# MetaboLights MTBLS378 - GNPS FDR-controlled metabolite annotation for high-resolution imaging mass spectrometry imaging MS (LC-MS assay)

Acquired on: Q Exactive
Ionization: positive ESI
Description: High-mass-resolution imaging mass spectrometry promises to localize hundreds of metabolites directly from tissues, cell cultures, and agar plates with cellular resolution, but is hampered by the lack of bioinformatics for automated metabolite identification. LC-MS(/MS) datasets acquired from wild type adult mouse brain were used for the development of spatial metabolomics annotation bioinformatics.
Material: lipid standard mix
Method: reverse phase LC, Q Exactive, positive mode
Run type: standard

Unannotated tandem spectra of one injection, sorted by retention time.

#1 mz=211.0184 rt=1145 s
* 126.998; 7
* 149.059; 6
* 173.003; 56
* 190.239; 5
* 211.019; 100

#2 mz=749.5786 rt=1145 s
* 87.092; 30
* 184.073; 100
* 185.078; 4
* 604.540; 6
* 606.545; 28

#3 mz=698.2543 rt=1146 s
* 120.834; 4
* 157.202; 5
* 158.077; 5
* 167.056; 6
* 184.073; 63
* 221.085; 35
* 225.044; 23
* 239.095; 100
* 295.103; 71
* 299.063; 27
* 313.113; 6
* 334.834; 5
* 353.070; 5
* 369.122; 64
* 425.326; 30
* 453.358; 11
* 521.972; 6
* 523.472; 8

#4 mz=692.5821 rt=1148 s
* 184.073; 56
* 245.227; 9
* 263.237; 15
* 299.238; 5
* 317.248; 43
* 335.258; 100
* 577.519; 27

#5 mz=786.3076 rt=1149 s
* 73.058; 6
* 184.073; 100
* 185.077; 6
* 209.103; 6
* 223.064; 19
* 299.062; 8
* 355.070; 33
* 359.028; 11
* 371.102; 16
* 429.089; 46
* 445.121; 9

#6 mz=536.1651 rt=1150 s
* 149.045; 9
* 167.056; 14
* 184.073; 6
* 223.064; 6
* 239.096; 5
* 280.264; 5
* 281.051; 15
* 299.062; 100
* 359.028; 13
* 415.037; 36
* 503.109; 29
* 519.139; 5

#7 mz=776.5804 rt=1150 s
* 58.066; 22
* 76.076; 100
* 184.073; 57
* 603.534; 7

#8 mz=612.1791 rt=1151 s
* 184.074; 23
* 221.085; 6
* 239.095; 18
* 241.092; 9
* 299.062; 11
* 300.061; 4
* 301.060; 9
* 355.070; 55
* 356.071; 32
* 357.068; 100
* 375.074; 5
* 417.035; 10
* 612.183; 5

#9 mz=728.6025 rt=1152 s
* 184.073; 100
* 213.112; 18
* 455.336; 17
* 469.353; 17
* 537.489; 12
* 693.567; 12

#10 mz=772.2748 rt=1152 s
* 71.007; 7
* 71.011; 33
* 167.056; 12
* 184.073; 100
* 221.085; 26
* 225.043; 12
* 239.095; 61
* 295.103; 35
* 299.061; 16
* 313.116; 6
* 369.122; 41
* 631.566; 18
* 723.978; 4

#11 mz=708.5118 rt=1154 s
* 184.073; 22
* 551.329; 19
* 607.391; 77
* 663.454; 100

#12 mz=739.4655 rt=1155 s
* 71.074; 34
* 71.078; 18
* 76.076; 5
* 131.082; 6
* 136.940; 34
* 184.073; 100
* 185.076; 15
* 457.206; 5
* 475.210; 6
* 511.159; 5
* 533.416; 5
* 641.492; 21
* 723.908; 8
* 739.462; 49

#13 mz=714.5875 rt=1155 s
* 184.074; 63
* 185.081; 34
* 313.274; 18
* 441.321; 78
* 551.504; 100

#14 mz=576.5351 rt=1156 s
* 89.060; 12
* 184.074; 28
* 195.124; 7
* 221.762; 5
* 275.799; 5
* 531.410; 7
* 531.533; 100

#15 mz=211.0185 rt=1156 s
* 55.943; 5
* 101.084; 5
* 161.056; 5
* 173.003; 61
* 211.019; 100

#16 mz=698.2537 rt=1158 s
* 149.045; 7
* 167.056; 16
* 184.074; 39
* 221.084; 36
* 225.043; 31
* 239.095; 100
* 249.741; 5
* 295.104; 74
* 299.063; 36
* 313.114; 15
* 355.071; 13
* 359.029; 16
* 369.123; 58
* 425.328; 24
* 429.089; 14
* 443.104; 25
* 453.357; 5
* 551.502; 16

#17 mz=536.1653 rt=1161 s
* 72.093; 6
* 149.045; 7
* 167.055; 10
* 223.065; 6
* 239.095; 7
* 281.052; 13
* 299.062; 100
* 359.028; 9
* 415.037; 28
* 503.109; 22
* 519.142; 5

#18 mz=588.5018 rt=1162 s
* 184.073; 20
* 283.263; 100

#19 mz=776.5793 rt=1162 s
* 58.066; 20
* 76.076; 100
* 184.074; 66
* 355.070; 5
* 603.532; 8

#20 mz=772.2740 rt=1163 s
* 167.056; 15
* 184.074; 95
* 221.085; 35
* 225.043; 23
* 239.095; 100
* 295.103; 72
* 299.062; 24
* 313.115; 11
* 324.937; 4
* 355.070; 4
* 369.122; 56
* 723.916; 6

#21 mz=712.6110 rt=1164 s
* 76.077; 25
* 139.917; 5
* 184.074; 73
* 288.871; 6
* 355.070; 10
* 439.343; 100
* 453.357; 21
* 467.374; 58
* 523.469; 40
* 537.484; 10
* 628.480; 7
* 669.992; 6

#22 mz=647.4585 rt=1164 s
* 50.067; 1
* 130.057; 1
* 136.866; 1
* 184.074; 11
* 238.956; 2
* 260.897; 1
* 367.441; 2
* 521.330; 1
* 585.320; 2
* 647.460; 100

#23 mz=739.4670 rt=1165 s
* 76.076; 5
* 136.940; 43
* 184.074; 100
* 185.077; 10
* 395.279; 5
* 475.215; 11
* 641.499; 21
* 723.864; 10
* 723.979; 6
* 739.472; 69

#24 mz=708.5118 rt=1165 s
* 184.073; 22
* 551.328; 22
* 607.391; 85
* 663.454; 100

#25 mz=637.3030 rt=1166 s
* 184.074; 10
* 525.182; 13
* 581.243; 100
* 637.306; 68

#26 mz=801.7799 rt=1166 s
* 184.074; 53
* 185.078; 3
* 355.073; 3
* 723.936; 3
* 801.782; 100

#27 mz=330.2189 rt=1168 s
* 70.972; 100
* 84.872; 6
* 175.110; 6
* 196.182; 7
* 215.084; 25
* 247.823; 7
* 271.145; 26
* 313.189; 8

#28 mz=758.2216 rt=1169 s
* 149.045; 7
* 167.055; 13
* 184.073; 4
* 221.084; 9
* 225.043; 8
* 239.095; 24
* 281.051; 15
* 295.103; 6
* 299.062; 100
* 355.070; 31
* 359.028; 30
* 415.037; 26
* 429.089; 43
* 503.108; 33

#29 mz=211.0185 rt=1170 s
* 87.051; 4
* 159.941; 5
* 173.003; 62
* 185.088; 7
* 211.019; 100

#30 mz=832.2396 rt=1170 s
* 184.074; 100
* 185.077; 10
* 239.094; 4
* 299.062; 6
* 355.070; 14

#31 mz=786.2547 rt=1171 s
* 71.070; 18
* 71.075; 6
* 184.073; 100
* 355.070; 10
* 371.102; 4
* 429.092; 13

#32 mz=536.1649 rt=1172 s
* 149.045; 8
* 167.056; 15
* 221.085; 5
* 223.064; 7
* 239.094; 7
* 281.052; 15
* 299.062; 100
* 359.031; 12
* 415.037; 33
* 503.108; 26

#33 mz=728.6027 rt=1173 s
* 184.073; 100
* 185.080; 20
* 313.273; 4
* 441.321; 27
* 455.335; 23
* 565.520; 48

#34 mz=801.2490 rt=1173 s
* 59.061; 100
* 60.056; 4
* 60.082; 16
* 71.009; 32
* 184.073; 100
* 185.077; 6

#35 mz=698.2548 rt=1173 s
* 116.107; 5
* 167.056; 13
* 184.073; 23
* 221.084; 32
* 225.044; 31
* 239.095; 100
* 295.104; 75
* 299.062; 25
* 313.114; 14
* 369.122; 77
* 425.325; 59
* 551.506; 32

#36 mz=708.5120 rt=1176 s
* 184.073; 23
* 551.328; 26
* 607.391; 77
* 663.454; 100

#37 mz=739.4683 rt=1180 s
* 94.887; 4
* 136.940; 39
* 184.074; 100
* 185.078; 7
* 192.025; 5
* 232.260; 5
* 308.850; 6
* 310.929; 5
* 348.309; 5
* 433.760; 7
* 475.217; 9
* 641.503; 9
* 666.735; 7
* 723.806; 7
* 739.468; 52

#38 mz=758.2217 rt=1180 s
* 91.058; 4
* 149.045; 9
* 167.056; 13
* 184.073; 12
* 221.084; 9
* 225.043; 9
* 227.128; 5
* 239.095; 24
* 281.051; 15
* 295.104; 5
* 299.062; 100
* 355.070; 34
* 359.028; 31
* 415.037; 28
* 429.089; 44
* 484.371; 6
* 503.108; 33

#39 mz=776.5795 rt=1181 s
* 58.066; 21
* 76.076; 100
* 184.073; 65
* 603.533; 7

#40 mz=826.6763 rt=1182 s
* 73.093; 4
* 184.074; 100
* 264.269; 47
* 602.589; 11
* 603.534; 4
* 616.605; 9
* 628.603; 62
* 646.612; 40
* 808.663; 16

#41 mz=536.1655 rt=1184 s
* 72.103; 5
* 149.045; 6
* 167.055; 15
* 223.064; 6
* 239.095; 8
* 281.051; 15
* 299.062; 100
* 359.029; 11
* 415.037; 30
* 503.108; 20

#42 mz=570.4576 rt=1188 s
* 89.061; 47
* 108.988; 6
* 133.086; 78
* 177.113; 43
* 184.074; 64
* 291.847; 7
* 371.228; 100

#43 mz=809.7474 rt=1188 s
* 86.097; 14
* 184.073; 100
* 185.078; 5
* 207.021; 19
* 510.382; 4
* 626.587; 17
* 723.748; 5
* 750.578; 54

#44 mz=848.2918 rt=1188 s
* 167.056; 4
* 184.074; 100
* 185.078; 8
* 221.085; 5
* 225.043; 5
* 239.095; 20
* 240.097; 4
* 241.094; 4
* 295.103; 11
* 296.106; 5
* 369.121; 7
* 370.124; 4
* 371.116; 5

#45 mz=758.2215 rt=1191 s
* 58.066; 20
* 91.058; 6
* 149.045; 7
* 167.056; 12
* 184.073; 32
* 221.084; 8
* 225.044; 9
* 239.095; 24
* 281.050; 14
* 295.103; 7
* 299.062; 100
* 341.018; 5
* 355.070; 33
* 359.028; 32
* 415.037; 29
* 429.089; 40
* 461.362; 5
* 503.107; 35

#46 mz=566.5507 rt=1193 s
* 62.061; 11
* 184.074; 40
* 282.279; 84
* 300.289; 58
* 310.310; 100
* 328.320; 61

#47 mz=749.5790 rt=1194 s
* 70.992; 31
* 70.997; 35
* 79.018; 5
* 87.092; 36
* 184.073; 100
* 194.084; 5
* 230.144; 6
* 438.062; 5
* 606.543; 22
* 634.580; 7
* 723.974; 7

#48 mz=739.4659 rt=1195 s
* 76.077; 7
* 98.068; 5
* 136.940; 47
* 184.074; 100
* 185.078; 8
* 354.253; 6
* 444.415; 7
* 475.219; 11
* 511.016; 7
* 522.790; 7
* 587.672; 7
* 641.500; 28
* 709.592; 7
* 716.569; 7
* 739.472; 57

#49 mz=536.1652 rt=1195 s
* 149.045; 8
* 167.056; 16
* 223.064; 6
* 239.096; 5
* 281.052; 17
* 299.062; 100
* 359.029; 13
* 415.037; 32
* 503.108; 26
* 519.140; 5

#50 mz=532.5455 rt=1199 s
* 107.050; 33
* 108.053; 10
* 115.022; 4
* 143.016; 24
* 149.060; 45
* 150.063; 13
* 151.097; 3
* 167.070; 13
* 168.074; 7
* 184.074; 10
* 264.271; 2
* 268.301; 10
* 270.316; 3
* 294.243; 3
* 329.215; 9
* 434.381; 32
* 514.465; 3
* 532.545; 100

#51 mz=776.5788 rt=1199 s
* 58.066; 25
* 76.076; 100
* 184.073; 65
* 241.090; 4
* 603.535; 6

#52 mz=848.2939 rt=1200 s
* 167.056; 6
* 184.074; 100
* 185.077; 6
* 221.084; 10
* 225.043; 8
* 239.095; 25
* 240.095; 9
* 241.093; 7
* 295.104; 16
* 296.104; 7
* 297.101; 6
* 299.062; 5
* 355.070; 4
* 369.125; 10
* 370.124; 6
* 371.117; 6

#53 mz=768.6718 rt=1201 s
* 184.074; 100
* 185.077; 11

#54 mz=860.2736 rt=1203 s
* 184.073; 100
* 299.062; 10
* 355.071; 10
* 617.606; 7
* 634.614; 6

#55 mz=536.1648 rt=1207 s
* 149.045; 8
* 167.056; 12
* 239.095; 6
* 280.264; 4
* 281.050; 16
* 299.062; 100
* 359.028; 11
* 415.037; 30
* 503.108; 22
* 519.139; 4

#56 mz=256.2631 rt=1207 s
* 60.045; 4
* 63.958; 3
* 92.122; 3
* 164.896; 3
* 182.881; 4
* 239.149; 6
* 256.264; 100

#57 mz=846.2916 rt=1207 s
* 167.055; 6
* 184.074; 100
* 221.085; 13
* 225.043; 9
* 239.095; 36
* 295.104; 27
* 299.062; 9
* 313.115; 5
* 355.070; 5
* 369.123; 19

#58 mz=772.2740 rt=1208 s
* 149.045; 7
* 167.055; 13
* 184.073; 14
* 221.085; 43
* 225.043; 21
* 239.095; 100
* 281.052; 6
* 295.103; 71
* 299.062; 30
* 313.113; 13
* 355.070; 7
* 369.122; 68

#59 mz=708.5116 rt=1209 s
* 184.074; 23
* 551.329; 25
* 607.392; 75
* 663.454; 100

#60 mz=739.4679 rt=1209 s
* 76.077; 8
* 99.948; 6
* 106.045; 7
* 136.940; 41
* 184.074; 100
* 185.076; 7
* 213.235; 6
* 593.392; 8
* 641.501; 9
* 723.899; 10
* 739.470; 73

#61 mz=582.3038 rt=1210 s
* 71.060; 25
* 71.064; 12
* 184.074; 100
* 582.309; 28

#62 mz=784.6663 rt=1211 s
* 184.074; 47
* 185.077; 8
* 189.112; 6
* 227.128; 100
* 239.237; 6
* 264.041; 4
* 267.269; 5
* 483.369; 77
* 511.400; 73
* 579.535; 51
* 749.632; 19

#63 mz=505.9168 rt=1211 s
* 184.073; 4
* 264.269; 100
* 390.373; 35
* 408.384; 27
* 488.350; 31

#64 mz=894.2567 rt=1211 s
* 149.045; 27
* 167.056; 62
* 184.074; 100
* 221.085; 14
* 225.043; 47
* 239.095; 46
* 281.054; 13
* 295.103; 41
* 299.062; 93
* 299.094; 5
* 313.114; 5
* 355.071; 26
* 356.070; 10
* 357.068; 5
* 359.029; 12
* 369.122; 73
* 429.090; 12
* 723.956; 5

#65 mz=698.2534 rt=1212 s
* 51.948; 5
* 58.988; 6
* 63.006; 5
* 75.034; 6
* 124.032; 6
* 167.056; 13
* 184.073; 16
* 221.085; 34
* 225.044; 16
* 239.096; 100
* 266.256; 10
* 295.104; 58
* 299.062; 27
* 337.275; 15
* 338.278; 13
* 339.282; 8
* 369.123; 73
* 490.927; 8

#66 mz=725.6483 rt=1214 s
* 86.097; 7
* 120.967; 17
* 184.074; 14
* 265.253; 6
* 266.255; 6
* 337.273; 13
* 338.277; 7
* 542.489; 9
* 605.543; 40
* 625.510; 7
* 627.524; 100
* 666.484; 31

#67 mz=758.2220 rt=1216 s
* 58.066; 34
* 149.046; 5
* 167.056; 12
* 184.073; 49
* 221.085; 4
* 225.044; 14
* 239.095; 27
* 281.051; 17
* 295.103; 4
* 299.062; 100
* 355.069; 31
* 359.028; 27
* 415.038; 23
* 429.089; 41
* 503.107; 34

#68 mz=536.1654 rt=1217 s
* 149.045; 7
* 167.056; 11
* 223.064; 5
* 239.096; 6
* 281.051; 14
* 297.083; 5
* 299.062; 100
* 359.029; 11
* 415.037; 36
* 503.108; 25

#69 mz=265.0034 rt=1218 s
* 223.977; 4
* 241.988; 11
* 256.003; 76
* 265.004; 100

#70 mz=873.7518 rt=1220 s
* 71.978; 18
* 184.074; 100
* 185.076; 5
* 264.269; 28
* 427.760; 5
* 603.533; 4
* 618.617; 14
* 630.620; 89
* 648.630; 96
* 714.291; 4
* 810.683; 65

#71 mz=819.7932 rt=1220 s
* 184.074; 100
* 185.078; 4
* 264.268; 20
* 294.280; 6
* 312.291; 6
* 355.069; 4
* 520.509; 28
* 724.035; 8
* 783.428; 12
* 819.795; 38

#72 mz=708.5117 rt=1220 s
* 184.073; 24
* 551.328; 25
* 607.392; 72
* 663.454; 100

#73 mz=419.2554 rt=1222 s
* 71.026; 16
* 71.031; 34
* 71.087; 4
* 107.050; 100
* 149.060; 25
* 181.912; 4
* 191.179; 4

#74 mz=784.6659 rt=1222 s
* 184.074; 100
* 185.077; 13
* 227.128; 8
* 264.040; 8
* 483.369; 12
